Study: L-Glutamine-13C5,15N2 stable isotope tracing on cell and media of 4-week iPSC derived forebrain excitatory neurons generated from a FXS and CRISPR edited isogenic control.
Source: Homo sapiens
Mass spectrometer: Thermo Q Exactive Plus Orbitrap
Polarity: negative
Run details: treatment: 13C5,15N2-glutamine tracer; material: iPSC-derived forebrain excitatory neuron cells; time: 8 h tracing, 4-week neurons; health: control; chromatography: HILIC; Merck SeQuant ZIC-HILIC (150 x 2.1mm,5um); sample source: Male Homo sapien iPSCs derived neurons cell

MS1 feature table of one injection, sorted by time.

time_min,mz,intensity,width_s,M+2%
2.46,300.182,9.6e4,4,-
2.46,386.209,9.2e4,6,-
2.48,118.903,6.3e5,14,-
2.48,174.055,3.0e5,12,-
2.48,117.020,2.6e5,6,-
2.48,412.155,2.3e5,6,-
2.48,190.050,2.2e5,6,-
2.48,162.893,2.2e5,14,-
2.48,120.900,2.0e5,14,-
2.48,160.896,1.9e5,14,-
2.48,180.547,1.8e5,6,-
2.48,157.086,1.3e5,55,-
2.48,158.027,1.3e5,6,-
2.48,626.239,1.2e5,5,-
2.48,114.037,1.2e5,6,-
2.48,262.579,1.2e5,4,-
2.48,289.120,9.8e4,5,-
2.48,164.890,9.7e4,6,-
2.48,188.035,9.6e4,7,-
2.48,283.132,9.1e4,12,-
2.48,286.089,3.9e5,7,-
2.50,116.906,5.9e5,14,-
2.50,593.173,3.6e5,10,7
2.50,246.103,3.2e5,5,-
2.50,352.131,1.9e5,15,-
2.50,248.082,1.7e5,5,-
2.50,516.155,1.3e5,21,-
2.50,453.134,1.1e5,14,-
2.53,576.151,1.8e5,10,-
2.55,515.152,4.7e5,20,-
2.55,415.095,1.7e5,31,-
2.55,100.984,1.2e5,16,-
2.57,228.089,6.1e5,7,-
2.57,134.046,5.2e5,6,-
2.57,232.084,2.8e5,15,-
2.57,164.057,2.2e5,9,-
2.57,106.048,2.0e5,16,-
2.57,355.074,1.9e5,35,-
2.57,238.084,1.8e5,4,-
2.57,220.084,1.8e5,7,-
